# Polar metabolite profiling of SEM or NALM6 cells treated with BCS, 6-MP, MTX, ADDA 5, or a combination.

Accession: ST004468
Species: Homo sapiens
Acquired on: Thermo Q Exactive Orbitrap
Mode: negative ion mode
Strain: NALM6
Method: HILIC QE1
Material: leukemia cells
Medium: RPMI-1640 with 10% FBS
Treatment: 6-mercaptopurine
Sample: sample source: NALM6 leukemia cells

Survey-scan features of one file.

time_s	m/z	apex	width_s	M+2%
420	381.049	1.3e6	3	-
420	157.012	1.2e6	10	-
420	426.938	1.2e6	4	-
420	350.976	1.2e6	8	-
420	276.987	1.1e6	4	-
420	373.947	1.1e6	3	-
420	277.038	1.1e6	3	-
420	275.003	1.1e6	3	-
420	229.987	1.1e6	4	-
420	293.069	1.0e6	5	-
420	316.991	1.0e6	3	-
420	380.987	1.0e6	3	-
420	362.042	9.9e5	4	-
420	302.052	9.9e5	3	-
420	148.033	9.8e5	10	-
420	229.977	9.8e5	10	-
420	230.067	9.7e5	3	-
420	274.057	9.7e5	3	-
420	418.996	9.6e5	4	-
420	437.075	9.5e5	3	-
420	260.993	9.4e5	5	-
420	246.062	9.2e5	3	-
420	283.265	8.6e5	4	-
420	226.047	8.5e5	4	-
420	140.035	8.3e5	5	-
420	340.967	8.0e5	4	-
420	135.056	8.0e5	8	-
420	299.035	7.9e5	5	-
420	351.055	7.9e5	3	-
420	151.051	7.7e5	11	-
420	135.021	7.6e5	5	-
420	185.008	7.5e5	6	-
420	563.949	7.4e5	3	-
420	351.012	7.2e5	5	-
420	333.028	7.1e5	5	-
420	259.046	7.1e5	4	-
420	275.041	7.0e5	3	-
420	338.078	6.8e5	5	-
420	328.061	6.6e5	9	-
420	247.064	6.3e5	5	-
420	247.027	6.3e5	5	-
420	316.068	6.3e5	3	-
420	242.176	6.1e5	4	-
420	95.980	6.1e5	6	-
420	349.014	6.0e5	5	-
420	343.053	6.0e5	5	-
420	323.026	5.8e5	4	-
420	350.054	5.7e5	5	-
420	160.025	5.6e5	11	-
420	380.065	5.6e5	5	-
420	413.067	5.5e5	4	-
420	273.977	5.5e5	4	-
420	356.111	5.3e5	5	-
420	245.030	5.2e5	4	-
420	291.072	5.2e5	4	-
420	379.025	5.2e5	5	-
420	234.062	5.1e5	4	-
420	259.057	5.1e5	4	-
420	239.004	5.0e5	5	-
420	364.058	4.9e5	5	-
420	350.993	4.9e5	4	-
420	275.980	4.9e5	4	-
420	380.052	4.7e5	5	-
420	111.020	4.5e5	14	-
420	130.999	4.5e5	8	-
422	129.031	6.4e5	31	-
422	373.965	4.9e5	5	-
423	73.017	4.4e6	10	-
423	76.988	2.3e6	10	-
423	174.017	1.6e6	10	-
423	85.004	1.3e6	23	-
423	118.027	8.2e5	10	-
423	74.025	5.0e5	14	-
425	309.047	4.0e6	4	-
425	281.052	1.5e6	4	-
433	99.009	6.4e6	8	-
433	123.999	6.0e6	6	-
433	289.038	5.3e6	3	-
433	320.063	5.2e6	3	-
433	323.043	4.8e6	3	-
433	106.996	4.6e6	6	-
433	317.033	4.5e6	3	4
433	337.059	4.0e6	3	-
433	226.997	3.9e6	3	30
433	357.058	3.9e6	3	-
433	309.064	3.5e6	3	-
433	281.052	3.1e6	4	-
433	362.042	2.8e6	3	-
433	201.052	2.6e6	6	-
433	313.018	2.5e6	3	-
433	174.041	2.4e6	6	-
433	350.042	2.2e6	3	-
433	381.049	2.2e6	3	-
433	364.991	2.2e6	3	-
433	250.985	2.2e6	3	-
433	305.016	2.1e6	3	-
433	277.057	2.1e6	3	-
433	348.058	2.0e6	3	17
433	333.028	1.9e6	3	-
433	138.986	1.9e6	13	-
